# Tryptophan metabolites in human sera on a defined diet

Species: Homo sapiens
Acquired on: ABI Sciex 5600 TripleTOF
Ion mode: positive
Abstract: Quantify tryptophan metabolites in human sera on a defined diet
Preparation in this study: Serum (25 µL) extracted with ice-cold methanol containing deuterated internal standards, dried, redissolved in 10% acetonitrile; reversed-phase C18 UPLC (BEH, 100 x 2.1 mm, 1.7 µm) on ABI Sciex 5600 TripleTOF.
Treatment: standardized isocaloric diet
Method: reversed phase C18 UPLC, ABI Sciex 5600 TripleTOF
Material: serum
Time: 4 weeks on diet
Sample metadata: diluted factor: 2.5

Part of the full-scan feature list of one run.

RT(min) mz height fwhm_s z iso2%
13.00 121.111 1.4e2 51 - -
13.00 165.143 1.3e2 11 - -
13.00 173.152 1.3e2 21 - -
13.00 123.091 9.6e1 23 - -
13.03 221.212 6.4e2 11 - -
13.03 267.185 3.5e2 11 - -
13.03 203.200 3.5e2 14 - -
13.03 295.221 2.7e2 21 - -
13.03 296.253 2.6e2 16 - -
13.03 97.109 1.1e2 11 - -
13.07 357.844 5.6e2 60 2 -
13.07 398.387 5.0e2 28 - -
13.07 53.016 4.5e2 85 - -
13.07 135.092 3.3e2 14 - -
13.07 429.354 3.1e2 16 - -
13.07 371.861 2.3e2 60 2 -
13.07 363.255 2.0e2 28 - -
13.07 95.093 1.8e2 55 - -
13.07 139.124 1.7e2 25 - -
13.07 165.106 1.3e2 83 - -
13.11 290.241 7.3e2 12 - -
13.11 268.256 6.5e2 14 - -
13.11 291.189 6.2e2 21 - -
13.11 469.846 2.8e2 14 - -
13.11 349.227 2.3e2 25 - -
13.11 432.439 1.7e2 23 - -
13.11 202.164 1.7e2 14 - -
13.11 321.243 1.4e2 14 - -
13.15 249.209 7.5e2 14 - -
13.15 425.813 5.5e2 18 - -
13.15 423.284 5.1e2 14 - -
13.15 466.865 3.6e2 18 - -
13.15 153.141 3.5e2 23 - -
13.15 227.224 3.3e2 18 - -
13.15 436.334 3.2e2 11 - -
13.15 488.882 2.6e2 14 - -
13.15 441.346 2.2e2 21 - -
13.15 229.222 1.6e2 18 - -
13.15 91.061 1.5e2 67 - -
13.15 359.297 1.1e2 11 - -
13.15 90.514 9.9e1 32 - -
13.19 359.263 7.0e2 11 - -
13.19 491.357 6.9e2 9 - -
13.19 422.831 5.7e2 18 2 -
13.19 219.197 4.9e2 14 - -
13.19 199.188 4.4e2 9 - -
13.19 108.090 4.1e2 71 - -
13.19 370.293 3.8e2 11 - -
13.19 285.236 3.4e2 16 - -
13.19 400.818 3.4e2 16 - -
13.19 398.808 3.2e2 41 - -
13.19 265.206 2.8e2 16 - -
13.19 150.142 2.3e2 51 - -
13.19 234.116 2.3e2 46 - -
13.19 365.274 2.3e2 39 - -
13.19 423.825 2.3e2 16 - -
13.19 275.193 2.2e2 48 - -
13.19 385.878 2.1e2 74 - -
13.19 414.820 1.6e2 14 - -
13.19 393.305 1.5e2 21 - -
13.19 188.071 1.4e2 25 - -
13.23 279.225 7.7e2 16 - -
13.23 304.257 5.2e2 16 - -
13.23 213.170 5.0e2 14 - -
13.23 309.239 4.0e2 32 - -
13.23 412.825 3.9e2 46 - -
13.23 409.802 3.9e2 48 - -
13.23 319.224 3.9e2 11 - -
13.23 255.222 3.4e2 23 - -
13.23 319.275 3.0e2 16 - -
13.23 261.172 2.9e2 39 - -
13.23 241.205 2.8e2 34 - -
13.23 356.333 2.7e2 39 - -
13.23 337.204 2.6e2 46 - -
13.23 424.317 2.2e2 14 - -
13.23 251.227 2.2e2 55 - -
13.23 384.869 1.6e2 60 - -
13.23 269.241 1.5e2 18 - -
13.23 199.114 1.2e2 25 - -
13.23 241.277 1.2e2 44 - -
13.30 239.189 8.5e2 16 - -
13.30 125.106 6.2e2 11 - -
13.30 312.287 5.9e2 14 - -
13.30 221.175 2.5e2 41 - -
13.30 341.273 2.3e2 25 - -
13.30 107.094 1.4e2 39 - -
13.34 431.435 5.4e2 32 - -
13.34 310.270 4.9e2 21 - -
13.34 418.294 2.9e2 11 - -
13.34 396.315 2.1e2 18 - -
13.38 352.359 1.0e3 9 - -
13.38 453.393 1.0e3 12 - -
13.38 495.890 9.4e2 12 - -
13.38 470.423 6.8e2 9 - -
13.38 384.368 5.1e2 44 - -
13.38 307.222 3.0e2 57 - -
13.38 340.322 2.9e2 37 - -
13.38 363.292 2.8e2 25 - -
13.38 435.246 2.3e2 18 - -
13.42 465.360 8.5e2 14 2 -
13.42 188.146 7.0e2 12 - -
13.42 480.363 6.9e2 25 - -
13.42 431.438 5.7e2 30 - -
13.42 371.360 5.3e2 71 - -
13.42 212.186 5.1e2 21 - -
13.42 200.184 5.0e2 14 - -
13.42 197.173 4.5e2 9 - -
13.42 142.135 3.9e2 12 - -
13.42 492.365 3.5e2 28 - -
13.42 304.208 3.4e2 12 - -
13.42 298.305 3.1e2 9 - -
13.42 179.161 2.8e2 57 - -
13.42 198.169 2.8e2 44 - -
13.42 425.386 2.7e2 11 - -
13.42 333.244 2.5e2 18 - -
13.42 149.146 1.7e2 37 - -
13.42 297.275 1.5e2 21 - -
13.46 399.310 9.8e2 18 2 -
13.46 478.383 6.8e2 32 1 -
13.46 281.203 6.0e2 14 - -
13.46 421.829 5.4e2 11 - -
13.46 170.134 4.8e2 23 - -
13.46 235.230 3.8e2 16 - -
13.46 153.105 3.5e2 21 - -
13.46 210.131 1.9e2 14 - -
13.46 169.138 1.8e2 92 - -
13.49 407.826 6.9e2 9 2 -
13.49 323.257 5.8e2 11 - -
13.49 411.817 3.9e2 57 - -
13.49 159.153 3.9e2 14 - -
13.49 251.191 3.8e2 16 - -
13.49 299.328 3.4e2 18 - -
13.49 396.282 3.0e2 18 - -
13.49 393.264 2.8e2 34 - -
13.49 368.341 2.5e2 18 - -
13.49 425.333 2.4e2 14 - -
13.49 424.829 2.1e2 14 - -
13.49 414.278 2.0e2 16 - -
13.49 279.125 2.0e2 16 - -
13.49 242.237 1.8e2 28 - -
13.49 307.259 1.8e2 14 - -
13.49 403.824 1.7e2 32 - -
13.49 237.210 1.5e2 11 - -
13.49 184.152 1.2e2 9 - -
13.49 163.163 1.0e2 21 - -
13.53 339.306 9.2e2 9 - -
13.53 375.331 8.6e2 14 - -
13.53 452.329 8.4e2 9 - -
13.53 366.272 8.0e2 9 - -
13.53 373.317 7.2e2 16 - -
13.53 211.133 5.1e2 14 - -
13.53 367.249 4.7e2 14 - -
13.53 282.275 3.8e2 18 - -
13.53 229.220 1.5e2 18 - -
13.57 229.167 1.1e3 11 - -
13.57 270.308 9.0e2 14 - -
13.57 245.252 7.4e2 11 - -
13.57 451.319 7.1e2 21 - -
13.57 293.243 6.8e2 14 - -
13.57 335.267 6.1e2 32 - -
13.57 460.346 6.1e2 11 - -
13.57 311.255 5.8e2 18 - -
13.57 427.319 5.7e2 16 - -
13.57 275.229 3.2e2 18 - -
13.57 395.314 2.7e2 21 - -
13.57 406.378 2.6e2 21 - -
13.57 359.333 2.3e2 21 - -
13.57 341.337 2.2e2 21 - -
13.57 349.222 1.9e2 21 - -
13.57 279.411 1.6e2 21 - -
13.57 301.174 1.5e2 39 - -
13.57 405.312 1.4e2 44 - -
13.57 165.178 1.3e2 14 - -
13.57 179.196 1.2e2 21 - -
13.61 390.339 6.3e2 9 - -
13.61 497.330 5.2e2 9 - -
13.61 324.326 4.8e2 18 - -
13.61 393.338 3.1e2 23 - -
13.61 344.256 3.1e2 9 - -
13.61 378.302 2.4e2 23 - -
13.61 457.338 2.2e2 16 - -
13.61 333.241 2.2e2 21 - -
13.61 299.291 1.8e2 44 - -
13.65 433.426 8.6e2 16 - -
13.65 494.886 8.2e2 9 - -
13.65 344.354 8.0e2 16 - -
13.65 461.374 6.6e2 16 - -
13.65 364.325 6.4e2 18 - -
13.65 351.253 5.5e2 16 - -
13.65 380.319 5.4e2 11 - -
13.65 365.236 4.7e2 25 - -
13.65 284.326 4.5e2 11 - -
13.65 451.336 4.3e2 16 - -
13.65 441.346 4.2e2 46 - -
13.65 340.320 4.2e2 11 - -
13.65 367.339 4.0e2 44 - -
13.65 412.320 3.4e2 55 - -
13.65 269.239 3.1e2 11 - -
13.65 261.175 2.8e2 34 - -
13.65 361.309 2.5e2 18 - -
13.65 352.258 2.2e2 28 - -
13.65 407.389 1.9e2 14 - -
13.65 337.205 1.3e2 32 - -
13.65 195.157 1.0e2 14 - -
13.69 469.890 5.1e2 9 - -
13.69 361.314 3.7e2 37 - -
13.69 447.873 3.6e2 16 - -
13.69 234.115 9.2e1 14 - -
13.72 453.333 1.0e3 7 - -
13.72 295.294 4.6e2 23 - -
13.72 462.354 3.9e2 16 - -
13.76 414.834 6.6e2 14 - -
13.76 198.170 3.5e2 9 - -
13.76 399.373 3.0e2 18 - -
13.76 456.390 2.6e2 12 - -
13.76 426.358 2.1e2 11 - -
13.76 368.226 1.5e2 14 - -
13.76 244.217 1.5e2 9 - -
13.76 343.278 1.3e2 18 - -
13.76 402.312 1.2e2 28 - -
13.80 406.321 8.5e2 14 2 -
13.80 237.209 3.0e2 9 - -
13.84 282.310 8.8e2 21 - -
13.84 397.354 6.5e2 11 - -
13.84 415.366 5.5e2 23 - -
13.84 392.823 2.4e2 11 - -
13.84 493.380 2.4e2 14 - -
13.88 419.363 6.2e2 21 - -
13.88 438.427 5.7e2 9 - -
13.88 255.258 5.0e2 14 - -
13.88 170.134 4.4e2 14 - -
13.88 384.305 4.1e2 11 2 -
13.88 237.246 3.4e2 14 - -
13.88 484.441 2.9e2 9 - -
13.88 341.347 2.5e2 14 - -
13.88 419.323 1.6e2 14 - -
13.92 471.345 8.5e2 11 - -
13.92 67.033 7.4e2 28 - -
13.92 186.167 6.8e2 16 - -
13.92 486.021 6.5e2 18 - -
13.92 278.238 5.5e2 16 - -
13.92 284.288 5.4e2 7 - -
13.92 469.692 4.3e2 14 3 -
13.92 55.045 4.2e2 30 - -
13.92 52.021 4.2e2 32 - -
13.92 169.139 3.5e2 11 - -
13.92 337.282 3.2e2 18 - -
13.92 349.223 2.5e2 21 - -
13.92 322.273 2.2e2 9 - -
13.92 305.264 1.5e2 14 - -
13.92 209.173 1.4e2 30 - -
13.92 271.217 1.3e2 9 - -
13.92 499.714 1.3e2 18 - -
13.92 424.328 1.2e2 9 - -
13.92 123.109 1.1e2 37 - -
13.92 385.876 9.1e1 14 - -
13.95 295.258 8.6e2 9 - -
13.95 278.278 5.4e2 21 - -
13.95 485.409 5.3e2 9 - -
13.95 393.334 4.0e2 23 - -
13.95 203.185 3.0e2 55 - -
13.95 312.288 2.5e2 14 - -
13.95 335.257 2.3e2 23 - -
13.95 261.248 1.6e2 25 - -
13.95 339.384 1.6e2 41 - -
13.95 285.232 1.3e2 23 - -
13.95 341.132 1.3e2 74 - -
13.95 263.219 1.2e2 34 - -
13.95 273.249 1.1e2 11 - -
13.99 479.879 1.1e3 12 - -
13.99 155.121 9.4e2 9 - -
13.99 279.262 9.4e2 30 1 -
13.99 385.341 8.4e2 14 - -
13.99 194.135 7.0e2 14 - -
13.99 353.217 6.4e2 7 - -
13.99 109.110 6.0e2 9 - -
13.99 498.913 5.8e2 16 - -
13.99 476.898 5.3e2 12 2 -
13.99 441.989 5.1e2 12 - -
13.99 468.884 4.9e2 14 - -
13.99 357.270 3.5e2 14 - -
13.99 371.230 3.1e2 9 - -
13.99 410.810 1.7e2 21 - -
13.99 363.222 1.0e2 18 - -
13.99 107.094 8.3e1 16 - -
14.03 235.193 9.4e2 9 - -
14.03 433.372 7.5e2 14 - -
14.03 474.363 7.0e2 12 1 -
14.03 392.332 6.5e2 21 - -
14.03 415.199 5.7e2 9 - -
14.03 454.883 5.4e2 12 - -
14.03 334.287 5.3e2 9 - -
14.03 381.268 4.7e2 28 - -
14.03 356.272 3.1e2 7 - -
14.03 449.423 2.9e2 30 - -
14.03 351.267 2.9e2 11 - -
14.03 303.262 2.2e2 21 - -
14.03 423.315 2.2e2 25 - -
14.03 407.330 1.7e2 16 - -
14.03 219.233 1.1e2 34 - -
14.07 443.860 9.1e2 9 2 -
14.07 350.269 5.5e2 16 - -
14.07 253.242 2.8e2 14 - -
14.07 322.268 1.5e2 11 - -
14.11 490.693 5.3e2 16 - -
14.11 322.306 5.0e2 9 - -
14.11 371.140 3.0e2 16 - -
14.11 465.446 2.9e2 18 - -
14.11 307.255 2.8e2 21 - -
14.11 436.337 2.7e2 12 - -
14.11 145.135 2.6e2 57 - -
14.11 417.342 2.6e2 25 - -
14.11 217.202 2.4e2 46 - -
14.11 395.371 2.2e2 51 - -
14.11 247.217 2.2e2 32 - -
14.11 233.250 1.7e2 18 - -
14.11 355.298 1.2e2 23 - -
14.11 205.164 1.1e2 28 - -
14.11 365.271 8.7e1 18 - -
14.18 417.380 2.3e2 28 - -
14.18 411.389 1.9e2 21 - -
14.18 115.121 1.6e2 28 - -
14.18 104.115 1.6e2 14 - -
14.18 410.852 1.5e2 18 - -
14.18 261.236 1.3e2 41 - -
14.22 282.303 9.0e2 14 - -
14.22 421.841 7.3e2 14 2 -
14.22 313.271 5.7e2 14 - -
14.22 269.238 4.5e2 16 - -
14.22 282.283 4.0e2 18 - -
14.22 413.829 3.4e2 16 - -
14.22 447.398 3.4e2 16 1 -
14.22 489.044 2.7e2 14 - -
14.22 474.700 2.7e2 14 - -
14.22 242.237 2.3e2 16 - -
14.22 381.300 1.3e2 25 - -
14.22 226.240 1.3e2 18 - -
14.22 451.318 1.1e2 23 - -
14.30 214.202 1.1e3 9 - -
14.30 451.440 1.0e3 21 - -
14.30 391.401 9.1e2 14 1 -
14.30 489.396 8.0e2 14 - -
14.30 334.287 6.9e2 11 - -
14.30 338.304 6.1e2 16 - -
14.30 446.664 4.7e2 9 3 -
14.30 401.332 4.1e2 9 - -
14.30 349.326 3.4e2 16 - -
14.30 197.174 2.5e2 14 - -
14.30 409.412 2.4e2 14 - -
14.30 305.268 2.1e2 25 - -
14.30 445.010 1.9e2 16 - -
14.30 402.337 1.8e2 16 - -
14.30 300.178 1.6e2 16 - -
14.30 379.327 1.4e2 14 - -
14.30 173.170 1.2e2 34 - -
14.30 369.291 1.1e2 18 - -
14.30 198.167 7.8e1 14 - -
14.34 477.374 1.0e3 9 - -
14.34 371.400 1.0e3 106 - -
14.34 91.061 7.1e2 12 - -
14.34 455.390 7.0e2 11 - -
14.34 200.185 4.2e2 14 - -
14.34 338.268 3.9e2 34 - -
14.34 184.188 3.4e2 16 - -
14.34 293.279 3.3e2 14 - -
14.34 449.415 2.6e2 23 - -
14.34 153.105 1.0e2 25 - -
14.38 219.196 8.2e2 9 - -
14.38 415.199 7.0e2 14 1 -
14.38 395.284 6.6e2 11 - -
14.38 483.908 4.1e2 9 - -
14.38 383.334 2.8e2 37 - -
14.38 405.419 1.8e2 18 - -
14.38 361.276 1.4e2 18 - -
14.38 273.285 9.0e1 23 - -
14.41 255.237 5.9e2 9 - -
14.41 284.326 5.6e2 14 1 -
14.41 273.249 4.9e2 9 - -
14.41 186.168 2.7e2 16 - -
14.41 291.259 2.7e2 14 - -
14.41 368.231 1.3e2 30 - -
14.45 245.252 9.5e2 14 1 -
14.45 172.150 6.9e2 14 - -
14.45 343.370 6.1e2 21 - -
14.45 156.153 5.9e2 21 - -
14.45 453.877 2.7e2 11 - -
14.45 199.189 1.7e2 18 - -
14.45 313.316 1.3e2 21 - -
14.45 463.361 1.2e2 18 - -
14.49 472.884 1.0e3 16 2 -
14.49 279.189 5.0e2 14 - -
14.49 394.273 4.0e2 11 - -
14.49 493.716 3.4e2 18 3 -
14.49 488.046 2.1e2 18 - -
14.49 388.313 2.0e2 14 - -
14.49 309.237 1.7e2 16 - -
14.49 470.405 1.7e2 25 - -
14.49 221.174 9.5e1 16 - -
14.53 464.368 9.1e2 25 2 -
14.53 149.037 8.0e2 14 - -
